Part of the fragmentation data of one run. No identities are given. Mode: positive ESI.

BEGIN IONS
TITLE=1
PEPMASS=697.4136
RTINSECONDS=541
97.0643 10
99.0799 8
123.0418 32
123.0815 12
165.0852 8
181.0803 8
195.0984 11
197.0807 8
207.1031 9
237.1096 8
255.1283 9
267.1213 8
269.1345 10
272.1488 7
295.1427 8
335.2199 7
393.1873 8
425.2094 9
437.2229 9
695.3180 9
695.3641 8
697.4138 100
END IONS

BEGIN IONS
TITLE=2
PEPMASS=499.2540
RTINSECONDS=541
97.0636 40
123.0398 41
123.0800 50
125.0633 21
125.0937 22
137.0568 34
138.0666 24
139.0741 21
179.0694 22
181.0822 40
195.0989 22
197.0808 26
207.1018 23
237.1071 50
269.1485 25
297.1359 33
307.1513 25
311.1451 27
367.1867 27
497.2296 42
497.2748 47
499.2510 100
END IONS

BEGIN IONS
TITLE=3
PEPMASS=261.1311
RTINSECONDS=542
148.0846 2
155.1124 10
160.0011 4
192.9820 5
207.0433 7
223.0080 6
233.8971 5
239.0935 4
239.9946 2
240.9729 7
245.8751 4
261.1334 100
END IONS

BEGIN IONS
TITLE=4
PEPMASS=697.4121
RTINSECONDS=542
99.0472 6
123.0436 6
137.0581 7
163.0716 6
185.0769 5
193.0833 7
195.1021 9
197.0804 14
209.0737 5
253.1027 6
255.1213 7
265.0927 6
271.1528 6
280.1620 5
283.1242 6
295.1962 6
307.1511 8
339.1286 5
341.1555 12
403.1977 8
495.2597 5
697.4103 100
END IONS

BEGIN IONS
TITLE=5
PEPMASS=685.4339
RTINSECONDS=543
97.0647 12
99.0397 12
121.0637 12
122.0324 10
137.0540 12
165.0528 13
179.1025 12
181.0819 11
183.0592 12
193.0801 17
195.0945 10
207.0978 10
223.0990 13
329.1552 11
351.2186 11
355.0848 9
367.1812 16
379.1914 15
441.3188 10
627.5413 11
683.3645 10
685.4343 100
END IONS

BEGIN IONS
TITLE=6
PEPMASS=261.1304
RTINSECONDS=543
95.0470 5
109.1008 7
111.0384 5
141.0505 4
148.1183 5
155.9939 6
160.1183 8
168.9956 6
169.0641 5
179.1467 6
187.0261 5
189.0479 6
193.0027 4
216.1390 5
224.8788 6
226.1534 8
242.1888 6
243.0079 4
243.8909 18
243.9878 8
261.1311 100
END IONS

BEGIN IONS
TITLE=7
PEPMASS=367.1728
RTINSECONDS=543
109.0997 47
123.0416 44
123.0870 29
125.0187 18
137.0572 31
137.0949 22
157.0881 20
179.0679 26
181.0842 33
183.0636 25
193.0791 19
195.1020 19
209.0805 26
221.1171 25
223.1014 22
237.1102 60
252.1214 21
255.1315 19
291.1631 20
307.1547 26
365.1534 29
365.1961 100
END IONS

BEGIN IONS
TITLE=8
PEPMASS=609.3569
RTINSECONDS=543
95.0846 8
97.0653 8
109.1002 6
123.0388 12
124.0438 6
137.0562 11
161.0971 7
181.0466 6
181.0853 7
183.0630 6
197.0813 5
253.1252 6
291.1192 6
293.1337 8
295.1169 7
311.1422 7
313.1647 6
356.0746 6
367.1620 7
393.2329 6
607.2867 10
609.3608 100
END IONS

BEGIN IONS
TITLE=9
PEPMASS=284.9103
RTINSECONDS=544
83.0828 45
97.0661 69
113.0548 60
124.0842 85
142.0175 52
157.0652 47
157.0855 61
162.9815 47
192.8822 55
195.1015 47
203.1784 65
204.8631 55
215.8857 49
216.8914 57
220.8796 88
230.8667 100
233.8977 53
243.8835 49
245.8710 51
251.9219 49
261.8427 57
261.8926 90
END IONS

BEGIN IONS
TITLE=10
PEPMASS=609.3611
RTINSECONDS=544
123.0405 15
123.0801 7
149.1344 6
179.1052 6
191.1065 5
193.0810 6
195.1302 5
197.0768 17
209.0812 5
250.1180 7
254.0838 6
255.1151 6
265.1409 6
270.1399 5
293.1675 8
309.1654 6
493.2957 5
606.2854 6
607.2875 10
607.3320 11
607.3964 6
609.3661 100
END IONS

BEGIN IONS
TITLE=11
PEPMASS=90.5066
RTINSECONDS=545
79.0004 27
79.9940 8
84.9445 7
88.0037 100
89.0009 48
END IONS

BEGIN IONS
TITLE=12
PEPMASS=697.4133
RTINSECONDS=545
97.0662 5
121.0625 5
121.1017 6
123.0416 31
135.1149 9
137.0569 11
181.1229 6
183.0619 8
197.0767 7
221.1168 8
253.1365 6
255.1218 14
263.1267 6
265.1007 7
336.2016 6
339.1441 5
369.1910 6
388.2013 7
401.1791 6
599.5043 6
695.4539 6
697.4120 100
END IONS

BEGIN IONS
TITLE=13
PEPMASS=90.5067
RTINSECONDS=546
78.9986 55
79.9965 10
83.9965 8
87.0075 9
88.0038 100
END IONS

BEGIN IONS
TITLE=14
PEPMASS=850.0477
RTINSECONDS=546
161.9858 5
165.0862 6
181.0807 8
209.0771 6
212.9146 5
225.9346 9
227.9244 6
228.9055 5
232.9183 6
245.9367 6
246.9225 5
459.2181 9
563.9795 7
655.9669 9
675.9789 13
808.0034 100
809.0019 21
809.9941 6
846.4313 9
847.3890 9
848.4208 5
850.0359 9
END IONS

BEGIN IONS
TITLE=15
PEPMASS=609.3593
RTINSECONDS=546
81.0686 5
110.1061 5
123.0820 12
130.0605 6
137.0570 7
137.0968 7
139.0377 5
181.9980 5
194.0962 5
197.0811 6
227.1067 5
251.1253 7
255.1212 12
295.1487 6
313.1641 5
319.1788 6
331.1318 5
339.1392 6
366.1835 5
607.2960 9
607.3936 6
609.3612 100
END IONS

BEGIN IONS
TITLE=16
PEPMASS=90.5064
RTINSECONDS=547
78.9980 77
79.9945 16
83.9967 11
85.9398 9
88.0038 100
89.0013 30
END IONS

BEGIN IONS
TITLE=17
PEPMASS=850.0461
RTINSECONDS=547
123.0427 9
127.0394 5
137.0589 7
165.0517 5
181.0822 11
185.9506 5
227.9261 17
237.1084 7
245.9392 8
255.1230 6
299.9283 10
320.9218 6
459.2149 5
471.9622 5
675.9687 17
807.7079 5
808.0013 100
809.0049 21
810.0189 5
846.6077 6
847.3893 7
850.0518 11
END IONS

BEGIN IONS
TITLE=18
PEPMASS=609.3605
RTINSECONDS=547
95.0846 5
107.0465 8
111.0784 5
123.0439 13
131.0671 7
151.1484 5
162.1463 6
179.0654 8
181.0869 11
209.0789 9
221.1143 6
237.1093 7
265.1074 6
271.1522 9
325.1591 6
341.1581 5
353.1448 7
377.2685 6
381.1790 5
607.2900 12
607.4135 6
609.3610 100
END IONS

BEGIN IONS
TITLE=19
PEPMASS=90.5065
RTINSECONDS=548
79.0009 17
79.9951 13
83.9388 13
83.9977 16
84.9428 7
88.0040 100
88.9991 9
END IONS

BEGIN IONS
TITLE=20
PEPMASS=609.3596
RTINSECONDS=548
123.0358 9
123.0780 9
124.0419 7
136.0554 5
137.0580 7
139.0397 5
165.1609 6
179.0687 4
180.1054 6
181.0809 13
183.0629 8
197.0886 5
223.0583 6
223.1335 5
301.1563 6
354.1587 5
360.1752 5
589.5754 5
606.2939 5
607.2910 12
607.3334 5
609.3627 100
END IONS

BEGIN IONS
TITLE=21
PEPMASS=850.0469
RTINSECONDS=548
113.0600 5
123.0431 10
137.0582 6
151.0074 5
181.0810 7
212.9141 4
227.9260 6
245.9323 4
319.9312 6
457.2311 4
477.2270 5
675.9808 9
808.0010 100
809.0034 24
846.5062 4
846.6131 4
847.4202 9
850.0511 21
END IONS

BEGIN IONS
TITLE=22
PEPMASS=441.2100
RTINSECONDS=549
97.0638 25
121.0639 41
123.0406 100
123.0788 21
137.0918 34
181.0833 25
183.0618 33
193.0831 19
195.1017 65
197.0829 33
207.0985 24
211.0925 33
223.0949 18
237.1089 32
237.1520 20
255.1180 18
267.1207 19
295.1517 29
309.1378 18
312.1634 24
439.2248 38
441.2099 90
END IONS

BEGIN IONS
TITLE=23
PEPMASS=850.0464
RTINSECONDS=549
94.0430 5
115.0784 4
123.0415 4
175.9834 5
181.0894 6
193.0852 7
195.1004 7
197.0804 7
227.9261 14
236.9575 6
243.9403 5
245.9402 7
248.9122 7
397.1783 6
451.9597 5
452.2278 5
487.2142 5
675.9828 20
808.0016 100
809.0040 26
847.3945 7
850.0422 8
END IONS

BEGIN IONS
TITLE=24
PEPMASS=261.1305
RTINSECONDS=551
115.0713 4
117.9613 5
118.9790 6
124.0806 6
125.0983 6
131.0691 5
136.0654 6
137.1085 5
147.0758 4
154.0881 5
174.9926 7
191.0032 6
201.0889 4
203.0075 5
205.1253 5
216.0515 6
221.0054 6
221.1527 6
222.0713 4
225.1516 7
236.8912 7
261.1303 100
END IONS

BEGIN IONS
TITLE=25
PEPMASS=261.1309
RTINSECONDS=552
85.0594 5
114.0979 6
121.1029 6
123.0794 15
134.1020 5
137.0891 4
149.0295 6
149.1287 5
155.1706 5
178.9780 7
189.0667 5
189.8086 3
190.9779 4
204.0719 5
209.0117 4
217.0551 5
223.1109 8
223.1779 4
225.0338 3
243.1455 4
258.7179 3
261.1306 100
END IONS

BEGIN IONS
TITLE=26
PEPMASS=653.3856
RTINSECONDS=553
99.0421 13
123.0415 8
181.0831 8
193.0857 7
211.0946 7
213.1652 5
221.1192 7
237.1090 6
271.1233 5
293.1409 5
311.1485 8
323.1084 5
326.1679 6
329.1573 10
349.1610 6
349.2665 6
357.1480 5
419.1851 5
650.5320 5
651.3523 6
651.4241 6
653.3857 100
END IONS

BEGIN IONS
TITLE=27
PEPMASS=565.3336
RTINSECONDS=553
95.0872 9
97.1019 8
113.0575 7
123.0413 34
123.0806 18
153.0519 8
196.1016 6
197.0754 8
209.0706 6
251.1289 6
282.2798 13
309.3270 6
310.3075 7
312.3250 6
313.3297 6
323.1477 7
327.3375 6
335.1964 6
453.2093 6
563.2654 10
563.3841 10
565.3330 100
END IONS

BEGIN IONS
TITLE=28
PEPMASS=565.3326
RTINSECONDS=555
107.0832 6
109.0993 9
113.0613 9
123.0422 10
123.0790 14
137.0586 7
155.0318 9
169.0835 8
177.0910 8
197.0780 18
207.1039 8
209.0866 8
255.1220 6
282.2779 15
283.2768 8
287.1453 8
309.1333 7
315.1420 7
563.2646 14
563.4252 7
563.5614 8
565.3334 100
END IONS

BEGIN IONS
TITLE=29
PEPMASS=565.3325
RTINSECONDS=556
97.0639 13
107.0462 5
107.0847 6
109.1033 11
111.0404 6
123.0415 5
123.0807 15
125.0581 8
151.1090 5
151.1466 7
193.0873 7
221.1093 10
255.1205 7
282.2828 11
309.1671 6
310.3139 16
328.3478 6
447.1920 7
563.2619 8
563.3073 7
563.3499 10
565.3350 100
END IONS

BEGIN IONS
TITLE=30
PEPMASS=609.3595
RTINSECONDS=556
95.0855 8
97.0629 6
107.0111 7
111.1176 7
123.0427 11
123.0790 7
137.0588 11
139.0745 11
161.1357 6
193.0812 9
195.1037 11
207.1374 7
209.0826 12
237.1081 10
251.1257 7
253.0750 8
283.2639 7
307.1556 7
329.1545 7
533.3865 6
607.3182 12
609.3640 100
END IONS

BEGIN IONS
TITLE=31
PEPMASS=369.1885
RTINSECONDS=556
99.0449 27
121.0614 26
123.0404 100
124.0848 30
137.0576 69
153.0547 31
179.0694 20
180.0712 21
181.0380 19
181.0855 47
209.0804 46
214.0104 20
235.1379 24
237.0824 20
237.1149 40
283.1123 37
295.1577 26
349.2621 20
367.1326 30
367.1667 86
367.2046 48
369.1866 82
END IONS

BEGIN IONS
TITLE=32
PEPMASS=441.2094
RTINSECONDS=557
95.0448 22
95.0826 33
97.0632 23
121.1042 20
123.0422 100
123.0809 60
137.0573 51
157.0905 20
163.0720 21
175.0749 26
181.0863 40
195.0990 35
197.0781 56
209.0807 38
223.0919 29
237.1113 29
251.1231 21
311.1445 22
383.2488 21
439.1945 47
439.2239 44
441.2098 54
END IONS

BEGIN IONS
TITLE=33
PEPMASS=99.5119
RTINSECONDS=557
78.9987 46
79.0535 7
79.9958 24
80.9939 7
83.0860 8
83.9975 7
87.0062 9
88.0036 25
88.0713 6
89.0013 17
97.0095 100
98.0026 10
END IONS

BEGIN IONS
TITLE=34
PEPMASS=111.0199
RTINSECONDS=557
78.9983 68
79.9962 30
81.0707 5
83.9971 27
84.9955 6
88.0034 100
89.0030 23
93.0016 9
93.0688 9
97.0089 98
98.0008 25
98.9989 5
100.0126 9
106.0137 15
107.0114 14
109.0196 10
111.0190 4
END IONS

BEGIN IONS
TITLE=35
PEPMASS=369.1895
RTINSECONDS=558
95.0459 41
123.0400 100
123.0818 47
125.0185 27
137.0581 30
139.1139 25
155.1065 29
179.1079 36
181.0805 34
191.0691 38
196.0689 28
197.0851 22
209.0787 33
237.1097 48
238.1105 20
285.0012 25
293.1350 25
335.1880 22
349.1306 23
355.0638 39
367.1739 58
367.1973 59
END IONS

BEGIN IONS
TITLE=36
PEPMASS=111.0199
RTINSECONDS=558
78.9990 62
79.9976 7
83.9962 7
88.0038 100
89.0016 36
91.0094 5
93.9998 4
97.0085 59
98.0003 31
98.9997 13
101.0099 7
106.0141 19
109.0190 10
END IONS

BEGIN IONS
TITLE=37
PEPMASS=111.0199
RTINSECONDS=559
78.9984 39
79.9975 9
83.9959 9
84.9935 8
88.0032 100
92.0047 6
93.0011 16
97.0087 65
98.0010 24
98.9611 5
100.0118 18
101.0141 8
106.0142 8
END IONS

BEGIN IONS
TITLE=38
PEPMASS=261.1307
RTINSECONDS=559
97.0644 6
102.0612 3
113.0621 4
116.9861 4
119.0841 3
129.0917 3
148.1187 4
163.1122 5
165.0899 3
166.9746 5
170.9686 4
176.9898 3
178.0991 4
183.1002 3
185.0813 4
192.8746 3
202.1651 3
210.8820 4
215.0211 5
227.1219 4
229.8592 5
261.1318 100
END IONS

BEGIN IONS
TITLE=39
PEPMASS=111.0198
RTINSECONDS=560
78.9986 81
79.9962 33
83.9963 28
88.0037 98
88.0459 6
89.0016 54
90.0875 6
93.0016 14
93.9969 6
97.0096 100
98.0019 29
98.9598 6
99.0016 9
100.0140 18
101.0115 8
101.9000 4
106.0137 58
107.0154 10
END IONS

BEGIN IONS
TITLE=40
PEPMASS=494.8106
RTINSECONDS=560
119.0831 24
123.0407 100
123.0817 21
163.0767 20
164.0804 23
164.1171 22
172.8600 23
181.0852 28
239.0930 20
253.1132 28
274.8071 28
294.8076 30
308.8106 22
309.1725 34
316.8021 28
363.7900 21
379.8059 26
381.8022 36
471.7957 21
489.8023 34
490.8122 21
493.2336 53
END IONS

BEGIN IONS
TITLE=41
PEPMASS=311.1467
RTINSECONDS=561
81.0326 12
93.0671 13
97.0629 21
111.1156 17
121.0639 15
122.0714 14
123.0418 38
123.0820 17
135.1186 15
137.0569 20
164.0803 19
181.0835 24
195.0972 17
197.0791 14
229.1497 14
237.1077 25
251.0936 13
251.1272 16
295.2284 16
309.1313 100
309.1642 33
311.1444 69
END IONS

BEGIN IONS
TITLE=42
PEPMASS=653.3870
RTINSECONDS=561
85.0995 6
99.0822 10
101.0582 5
113.0594 8
118.0867 5
123.0415 20
123.0803 6
177.0939 5
189.0509 5
197.0742 6
205.0932 4
210.0860 6
237.1186 5
267.1185 5
309.1356 5
313.1584 8
329.1600 5
337.1685 5
344.0591 4
651.3129 9
651.3602 4
653.3898 100
END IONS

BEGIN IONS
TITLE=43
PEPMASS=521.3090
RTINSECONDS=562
99.0441 9
109.1029 11
113.0600 9
123.0803 7
167.0618 8
167.1396 9
195.0982 7
223.0947 8
225.0404 7
235.0982 8
238.1280 10
267.0009 10
270.3144 7
299.0626 9
326.9677 7
327.1833 7
518.3885 8
519.2341 14
519.2610 11
519.2923 14
519.3711 9
521.3050 100
END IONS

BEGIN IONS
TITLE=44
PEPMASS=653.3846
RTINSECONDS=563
95.0860 6
97.0643 8
113.0575 6
115.0750 7
123.0411 12
123.0813 6
131.0686 5
181.0807 4
197.0760 6
223.0948 4
239.0880 6
251.1233 4
253.0660 4
255.1244 4
355.1728 4
369.1915 5
381.1856 4
383.1982 5
387.1888 4
650.3566 4
650.6632 6
653.3868 100
END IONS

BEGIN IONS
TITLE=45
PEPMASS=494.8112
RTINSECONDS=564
97.0633 35
99.0440 41
115.0737 26
123.0809 27
143.8600 34
172.8598 27
200.8729 35
208.8825 31
215.7874 42
251.8074 30
271.1244 34
318.7910 38
336.8036 32
337.1220 25
363.7870 39
379.8159 29
381.7979 100
471.8043 35
489.8061 79
492.2219 25
493.2284 25
493.2687 35
END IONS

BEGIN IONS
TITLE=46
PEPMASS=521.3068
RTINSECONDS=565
101.0581 7
109.1001 9
123.0408 21
123.0785 13
137.0590 12
137.0957 18
151.0738 8
167.0693 10
183.0620 11
193.0833 10
217.1616 7
223.0925 8
235.0948 16
235.1292 15
237.1108 7
251.1260 7
301.0613 8
312.1429 8
335.1828 14
519.2678 8
519.3704 7
521.3044 100
END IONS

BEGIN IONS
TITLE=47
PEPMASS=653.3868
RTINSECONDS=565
83.0797 4
123.0430 13
153.0869 3
166.0586 4
183.0619 4
197.0777 6
207.0989 4
211.0944 5
237.1073 4
247.1314 4
278.1604 3
313.1215 4
329.1547 9
335.1810 3
337.1674 4
344.1849 3
345.1411 4
349.1591 4
367.1730 4
650.3155 3
651.3154 3
653.3878 100
END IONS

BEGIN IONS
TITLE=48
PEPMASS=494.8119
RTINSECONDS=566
95.0858 53
123.0458 41
123.0796 69
137.0573 40
142.9767 41
172.8596 67
179.0694 51
179.8810 38
193.0857 53
197.0795 38
199.7926 44
215.7936 85
233.2224 37
274.8026 61
277.1429 43
295.1125 42
318.7923 70
330.8119 40
363.7993 60
381.8017 88
426.7985 84
493.2398 100
END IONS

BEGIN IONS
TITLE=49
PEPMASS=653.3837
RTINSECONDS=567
85.0293 4
85.0619 7
97.0642 7
113.0596 4
123.0385 10
165.0518 6
169.0863 5
181.0825 6
195.0995 5
197.0784 12
211.1152 5
223.1039 6
231.0281 5
255.1239 10
295.1562 4
319.2120 5
329.1574 6
650.4131 5
651.3206 11
651.3773 6
651.5583 4
653.3858 100
END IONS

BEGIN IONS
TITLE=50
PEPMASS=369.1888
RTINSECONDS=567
85.0640 16
97.0655 15
123.0415 46
127.0732 11
135.0432 15
135.0820 29
137.0576 25
139.0755 21
181.1248 15
183.0622 22
195.0978 14
197.0757 17
209.0760 27
209.1160 13
237.1164 15
251.1271 12
279.1265 15
293.1382 15
295.1526 20
367.1334 24
367.1748 39
369.1850 100
END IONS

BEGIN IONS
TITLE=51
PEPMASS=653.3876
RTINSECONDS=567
83.0849 5
121.0628 6
123.0439 8
133.1024 5
155.0297 5
155.1093 5
157.0868 6
169.0879 5
209.0766 7
227.0959 6
233.1724 5
235.1262 5
309.1328 5
309.1685 4
367.2118 4
375.7185 5
445.2759 5
650.4256 5
651.3511 7
651.4896 6
651.5439 5
653.3880 100
END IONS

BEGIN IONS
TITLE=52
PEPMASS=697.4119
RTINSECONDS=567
95.0878 5
97.0263 4
97.0651 7
123.0399 14
123.1148 5
137.0579 7
139.0393 6
151.0352 5
179.0696 5
183.0628 8
183.0992 5
185.0086 5
195.0998 4
197.0800 8
267.1202 6
321.2404 5
325.1671 7
353.1929 5
369.1493 5
695.3380 6
695.3900 5
697.4117 100
END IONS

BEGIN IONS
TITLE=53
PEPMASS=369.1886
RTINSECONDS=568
75.0411 19
121.0980 21
123.0409 54
123.0839 18
124.0862 19
137.0577 49
138.0658 21
165.0548 26
179.0703 35
179.1040 42
181.0834 27
183.0668 27
193.0789 24
221.1189 35
237.1097 42
253.1029 21
266.9979 25
293.1641 18
355.0699 25
367.1732 68
367.2172 54
369.1905 100
END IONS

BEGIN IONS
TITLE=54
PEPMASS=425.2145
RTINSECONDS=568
97.0648 39
109.0631 29
111.0778 26
121.1010 34
123.0410 53
123.0796 30
177.0859 23
179.0666 56
181.0835 48
183.0642 45
193.0829 39
195.0962 28
197.0791 33
223.0916 23
237.1070 33
251.1262 22
267.1190 28
279.1475 22
293.1436 23
423.1960 23
423.2382 27
425.2122 100
END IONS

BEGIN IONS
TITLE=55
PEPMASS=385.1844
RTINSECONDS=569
81.0687 27
97.0634 22
99.0441 28
99.0774 21
101.0593 26
111.0417 26
123.0409 96
123.0790 57
125.0582 23
137.0594 71
138.0652 21
139.0740 28
183.0589 22
207.0332 23
225.0446 38
251.1285 22
255.1173 33
293.1477 23
383.1664 31
383.2099 49
383.2731 41
385.1826 100
END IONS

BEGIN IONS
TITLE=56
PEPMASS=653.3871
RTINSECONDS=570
97.0641 9
97.1011 7
99.0455 4
101.0602 6
115.0749 5
123.0411 11
123.0792 5
137.0583 10
181.0808 7
197.0768 11
209.0772 7
237.1122 5
277.1402 4
313.1615 8
323.1528 9
341.1642 7
369.1785 5
385.1843 6
651.3153 4
651.3396 5
651.5554 6
653.3887 100
END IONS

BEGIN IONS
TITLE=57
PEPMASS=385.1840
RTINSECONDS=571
80.0239 39
97.0644 44
99.0426 32
99.0796 29
123.0429 100
123.0826 21
133.1005 22
137.0574 56
141.0888 22
151.1523 29
179.0679 53
181.0838 47
197.0799 66
205.1241 33
235.2064 23
253.1110 28
255.1190 70
311.1480 25
338.3438 21
383.1674 41
383.2072 43
385.1795 99
END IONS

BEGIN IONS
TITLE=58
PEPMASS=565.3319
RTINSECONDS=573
95.0837 6
123.0426 10
123.0823 22
124.0832 5
125.0953 4
169.0864 5
181.0833 6
184.0775 5
237.1451 5
281.1383 5
282.2792 23
283.2841 6
295.1519 6
309.3281 5
310.3100 16
311.3074 7
381.1893 5
562.4691 5
563.2776 6
563.3640 6
563.4323 5
565.3327 100
END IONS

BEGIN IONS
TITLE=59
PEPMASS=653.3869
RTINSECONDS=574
97.1020 7
123.0419 10
137.0089 4
137.0556 5
154.9635 4
165.0931 4
177.1326 4
181.0770 4
192.0534 4
193.0864 6
194.0833 5
251.1253 4
253.1067 5
277.1440 4
329.1519 7
333.1346 4
339.1304 4
355.1648 4
651.3040 4
651.3654 5
651.4062 5
653.3893 100
END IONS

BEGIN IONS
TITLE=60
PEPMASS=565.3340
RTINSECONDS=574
97.0665 7
101.0583 6
115.0783 8
123.0434 9
125.0560 5
125.0960 4
125.1291 5
137.0579 6
153.0494 4
172.0706 6
181.1228 4
225.1071 4
251.1335 4
282.2467 5
282.2809 20
309.3316 5
310.3153 8
311.3144 4
327.3402 5
330.8436 5
562.3196 4
565.3359 100
END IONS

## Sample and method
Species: Eggerthella lenta
Acquired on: maXis
Study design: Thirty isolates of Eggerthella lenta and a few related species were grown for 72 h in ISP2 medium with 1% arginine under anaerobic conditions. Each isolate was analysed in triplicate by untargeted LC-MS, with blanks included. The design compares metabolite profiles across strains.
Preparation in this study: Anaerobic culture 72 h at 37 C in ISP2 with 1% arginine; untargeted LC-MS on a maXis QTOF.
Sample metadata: medium: ISP2 with 1% arginine; time: 72 h; setting: anaerobic, 37 C; method: maXis; strain: DSM15644
Study: UCSF E lenta cultures of 30 isolates
Accession: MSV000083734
